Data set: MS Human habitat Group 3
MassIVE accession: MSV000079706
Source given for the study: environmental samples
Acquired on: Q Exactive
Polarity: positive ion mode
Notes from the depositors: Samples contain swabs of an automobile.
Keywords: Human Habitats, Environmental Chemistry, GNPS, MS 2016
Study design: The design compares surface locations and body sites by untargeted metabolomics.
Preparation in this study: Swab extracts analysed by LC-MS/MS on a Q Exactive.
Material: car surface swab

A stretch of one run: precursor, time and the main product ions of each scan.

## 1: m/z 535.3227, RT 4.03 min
81.070  8
83.050  7
83.086  6
89.060  14
93.070  7
95.050  9
95.086  10
97.065  8
99.044  7
107.086  13
109.065  10
109.101  7
111.081  7
115.076  10
121.101  7
123.080  8
125.096  15
133.086  8
133.101  7
135.080  6
137.060  10
147.118  6
149.096  8
161.096  6
227.127  6
335.183  6
401.217  7
535.330  100

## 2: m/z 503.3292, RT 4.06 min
81.071  56
83.050  43
83.087  59
89.060  49
93.071  55
95.050  62
95.086  56
97.065  41
97.102  42
99.045  71
105.070  54
107.086  83
109.065  54
109.102  60
111.044  49
111.081  42
119.086  56
121.101  45
123.081  46
125.096  100
129.055  47
133.101  53
135.082  43
143.108  40
143.120  46
149.096  70
163.112  47
227.127  42

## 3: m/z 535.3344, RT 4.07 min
81.071  9
83.050  8
83.086  8
89.060  11
93.070  7
95.050  9
95.086  8
99.045  8
105.070  7
107.086  13
109.065  9
109.102  7
111.044  7
111.081  8
119.086  7
123.081  7
125.096  17
133.086  7
133.101  7
135.081  7
137.060  7
143.108  7
149.096  7
213.111  7
227.127  9
335.183  6
401.217  8
535.331  100

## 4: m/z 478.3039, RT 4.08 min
81.070  54
83.050  46
83.087  47
89.060  57
93.071  49
95.050  52
95.086  59
97.065  38
99.044  62
101.060  43
105.071  35
107.086  77
109.066  53
109.103  50
111.044  37
115.076  48
119.086  48
121.103  43
123.081  49
125.096  100
133.101  48
135.080  42
145.101  41
147.119  41
149.096  52
153.091  40
161.096  41
163.112  43

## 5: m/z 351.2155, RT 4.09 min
81.070  12
85.065  7
93.070  13
95.051  8
95.086  16
99.045  13
99.081  6
101.061  7
105.070  10
107.086  15
109.065  11
109.101  10
111.082  7
119.087  10
121.101  9
123.081  12
125.096  10
133.101  9
135.082  9
137.098  7
145.101  8
147.117  8
149.098  10
163.112  6
167.109  8
183.104  6
333.212  8
351.214  100

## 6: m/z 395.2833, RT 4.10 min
81.071  26
85.066  24
93.072  32
95.087  32
99.046  32
105.072  24
107.087  44
109.067  25
109.103  37
119.087  23
121.103  26
123.082  38
125.098  100
127.114  48
133.103  30
145.103  20
147.119  21
149.098  25
151.114  24
155.109  34
165.130  25
189.130  27
209.157  23
221.158  21
227.132  21
295.232  20
359.259  22
377.270  25

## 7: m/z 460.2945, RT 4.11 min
81.070  49
83.050  69
83.086  57
93.070  55
95.051  41
95.086  61
99.044  87
100.076  43
101.060  51
105.070  40
107.086  86
109.065  39
109.101  52
111.044  86
119.086  57
123.081  52
125.096  94
128.071  100
129.055  57
133.103  45
135.080  44
137.096  42
149.096  42
165.091  41
198.149  40
215.131  40
227.131  42
270.242  51

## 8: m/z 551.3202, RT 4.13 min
81.071  22
83.050  19
83.086  22
89.060  43
95.051  25
95.086  21
97.065  18
97.102  18
99.044  22
103.076  23
105.070  19
107.086  36
109.065  26
109.103  19
119.086  17
121.103  18
123.082  23
125.096  43
133.088  26
135.080  20
149.098  22
153.093  19
184.073  35
189.115  22
227.131  23
335.183  35
401.217  17
551.319  100

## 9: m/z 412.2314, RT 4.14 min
81.070  11
83.051  6
83.086  6
85.065  6
93.070  11
95.051  8
95.086  12
97.065  5
99.044  12
101.061  6
105.070  8
107.086  13
109.066  9
109.101  7
111.082  7
119.087  8
121.103  8
123.082  10
125.096  14
133.101  9
135.081  7
137.098  6
145.103  6
147.117  6
149.096  7
209.120  7
310.273  15
412.233  100

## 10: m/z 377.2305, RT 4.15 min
81.071  83
85.066  44
93.072  83
95.051  40
95.087  82
97.066  48
99.046  70
99.082  41
105.072  55
107.087  94
109.067  57
109.103  69
115.077  97
119.087  71
121.103  65
123.082  58
125.098  100
127.114  49
133.103  57
135.083  50
145.103  45
147.119  59
149.099  55
155.109  42
159.119  45
163.114  46
209.121  55
345.216  47

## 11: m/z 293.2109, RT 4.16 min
81.070  72
93.070  88
95.050  78
95.086  87
99.045  43
99.081  56
105.070  48
107.086  80
109.066  43
109.101  69
119.086  58
121.101  62
123.081  51
125.096  51
127.112  58
133.101  63
135.080  39
145.101  46
147.117  42
149.096  50
151.112  100
155.109  38
159.117  38
163.112  40
165.127  41
275.205  47
277.184  47
277.221  57

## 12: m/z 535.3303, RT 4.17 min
81.070  11
83.050  8
83.086  11
89.060  19
93.070  9
95.050  11
95.086  9
97.065  8
99.045  10
103.076  9
105.070  9
107.086  17
109.065  10
109.102  9
121.101  8
123.081  12
125.096  18
133.086  10
133.101  9
135.080  12
137.060  8
149.096  11
189.114  9
215.127  10
227.127  10
335.181  9
477.281  9
535.331  100

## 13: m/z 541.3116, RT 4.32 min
81.070  3
89.060  4
93.070  3
95.086  3
97.065  3
99.044  3
99.081  2
103.076  3
105.070  2
107.086  5
109.065  2
109.102  3
111.081  2
115.076  2
117.091  5
121.103  2
123.081  3
125.096  6
127.112  2
133.086  3
133.101  3
143.107  3
149.096  3
153.091  2
155.109  3
427.246  3
437.224  3
541.309  100

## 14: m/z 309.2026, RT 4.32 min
81.071  76
93.070  83
95.086  100
99.044  80
99.081  53
105.070  62
107.051  49
107.086  77
109.065  61
109.102  55
111.082  45
119.087  65
121.101  60
123.081  80
125.096  66
133.067  60
133.101  58
135.081  53
137.060  76
137.098  48
149.096  53
162.068  70
163.112  48
193.122  56
273.185  53
275.205  68
291.200  91
293.216  46

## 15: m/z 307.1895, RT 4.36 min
81.070  48
93.070  54
95.050  37
95.086  54
99.044  43
99.081  41
105.070  38
107.050  31
107.086  51
109.065  45
109.102  41
119.087  49
121.065  37
121.101  38
123.081  50
133.065  35
133.101  37
135.081  44
137.060  34
137.096  35
145.101  38
149.098  32
151.112  32
162.068  34
273.189  38
289.184  49
291.200  58
307.194  100

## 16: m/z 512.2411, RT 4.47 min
81.071  58
83.050  42
83.087  41
85.066  45
89.060  67
93.070  68
95.051  51
95.086  60
97.065  43
99.044  88
101.060  49
107.086  93
109.066  57
109.102  50
117.093  33
119.087  38
121.101  36
123.081  48
125.096  100
133.086  40
133.103  43
135.081  61
143.107  45
145.101  33
151.112  35
153.091  34
163.114  36
383.168  40

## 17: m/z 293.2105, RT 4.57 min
79.055  31
81.070  62
83.086  29
91.055  27
93.070  53
95.050  55
95.086  62
97.066  30
105.070  40
107.049  31
107.086  76
109.101  48
111.044  46
111.081  27
119.086  46
121.101  48
123.081  33
125.096  51
133.101  47
137.096  38
145.101  31
147.117  36
149.096  62
151.112  54
163.112  32
275.200  100
277.184  27
277.220  41

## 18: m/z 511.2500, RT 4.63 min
81.071  8
83.050  4
83.086  4
85.065  4
87.045  10
89.060  6
93.070  7
95.050  6
95.086  7
97.065  4
99.045  9
105.070  4
107.086  10
109.065  5
109.102  6
119.086  5
123.081  6
125.096  10
127.077  4
131.086  4
133.101  4
135.081  4
143.107  5
149.098  4
163.114  4
171.138  6
285.101  4
511.250  100

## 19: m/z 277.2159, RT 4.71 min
79.055  31
81.070  100
83.086  25
91.056  41
93.070  78
95.086  86
99.081  28
105.070  53
107.086  63
109.065  24
109.101  59
117.070  24
119.086  43
121.101  73
123.081  24
123.117  29
133.101  47
135.117  55
145.103  26
147.117  35
149.023  24
149.096  27
149.132  33
151.112  27
163.112  33
179.107  24
233.136  27
235.169  32

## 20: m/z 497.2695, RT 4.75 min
81.070  88
83.050  44
83.086  93
89.060  88
91.056  39
93.070  82
95.050  57
95.086  99
97.065  56
99.045  98
101.060  52
105.070  56
107.086  100
109.065  58
109.102  72
111.081  46
113.060  86
119.087  58
121.102  59
123.082  59
125.096  99
133.086  45
133.101  54
135.081  43
147.117  43
149.096  54
153.091  39
165.091  42

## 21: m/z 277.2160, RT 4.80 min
79.055  39
81.070  100
83.086  22
91.055  38
93.070  88
95.086  96
99.081  22
105.070  46
107.086  78
109.065  27
109.101  54
117.071  22
119.087  38
121.101  74
123.117  22
131.086  30
133.103  40
135.080  23
135.117  56
145.103  30
147.117  30
149.096  36
149.132  34
151.112  21
159.117  26
161.132  25
163.112  37
233.133  22

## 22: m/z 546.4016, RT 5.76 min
81.070  4
85.102  12
87.045  10
89.060  56
90.064  3
93.070  4
95.086  5
101.060  6
109.101  5
115.076  23
121.065  18
133.086  35
134.089  4
135.081  3
147.080  4
163.112  3
165.091  11
177.112  9
209.117  6
247.205  11
291.232  14
292.235  3
313.274  6
335.258  3
403.232  9
529.372  8
530.378  3
546.406  100

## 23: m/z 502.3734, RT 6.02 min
85.102  21
87.045  11
89.060  100
90.065  5
93.071  6
109.103  6
121.065  43
133.086  69
134.091  5
147.080  9
149.098  5
165.091  35
177.112  22
209.121  13
229.143  7
247.206  20
271.159  6
291.232  31
292.240  8
313.274  9
315.185  5
335.259  5
359.206  49
360.210  12
467.373  6
485.347  25
486.349  10
502.379  60

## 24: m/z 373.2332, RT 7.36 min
90.977  69
327.193  6
327.227  100
328.230  32
373.237  29

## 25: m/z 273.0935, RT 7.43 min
97.066  3
97.077  3
98.073  3
109.077  3
110.073  9
112.089  7
134.072  3
136.088  3
138.104  3
146.999  5
148.088  3
149.084  3
150.105  11
151.099  3
163.100  3
165.011  13
167.009  7
174.011  16
175.099  2
176.009  8
177.115  3
188.096  3
190.111  3
191.130  3
216.128  3
231.140  3
233.080  3
273.094  100

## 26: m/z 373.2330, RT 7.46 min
90.977  64
327.192  6
327.227  100
328.230  25
373.235  28

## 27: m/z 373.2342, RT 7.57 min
90.977  85
327.193  7
327.226  100
328.230  30
373.236  31

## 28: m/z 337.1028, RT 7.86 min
84.961  3
124.089  9
136.954  4
148.089  5
149.071  66
150.076  5
164.950  5
213.117  14
214.120  4
228.879  5
232.873  5
232.932  4
246.868  4
246.887  16
248.888  4
272.872  32
274.869  20
290.847  6
290.877  39
292.875  20
295.170  4
296.150  80
297.157  4
308.814  8
308.856  9
310.854  5
314.824  8
337.105  100

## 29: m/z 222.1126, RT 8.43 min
89.061  8
91.056  5
113.965  22
114.950  5
119.049  33
121.103  5
132.960  12
137.097  7
137.966  18
141.961  19
155.975  86
156.985  37
159.970  28
163.041  6
163.076  5
163.114  6
165.056  5
165.093  5
174.995  16
177.959  62
178.125  22
179.128  5
182.964  5
184.075  7
200.019  6
200.972  100
205.125  6
222.116  55

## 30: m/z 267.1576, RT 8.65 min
80.997  5
81.071  10
93.071  5
99.045  10
107.087  7
125.062  6
149.098  7
189.129  7
192.915  6
203.145  5
209.120  20
216.895  55
234.905  28
241.808  6
243.892  8
244.886  100
245.051  6
245.890  7
249.151  19
267.162  84

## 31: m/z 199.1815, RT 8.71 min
81.071  5
83.087  8
84.961  8
88.969  21
90.949  4
93.071  8
95.051  13
100.076  31
107.952  10
113.965  9
125.004  12
125.963  12
128.951  100
131.976  8
135.945  37
140.047  23
146.961  70
153.958  22
155.072  5
155.975  24
156.984  9
158.964  31
159.971  10
176.974  10
176.985  8
177.957  15
194.943  27
199.181  34

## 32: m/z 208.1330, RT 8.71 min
84.961  19
93.072  14
99.045  17
99.082  7
107.051  13
107.087  14
109.066  5
109.103  8
121.066  5
121.103  6
123.082  18
133.102  5
135.081  5
149.060  100
149.070  14
149.098  17
150.065  8
151.113  7
174.987  6
177.057  25
184.969  23
185.930  18
191.072  6
191.109  5
191.146  7
192.105  19
203.938  64
208.137  64
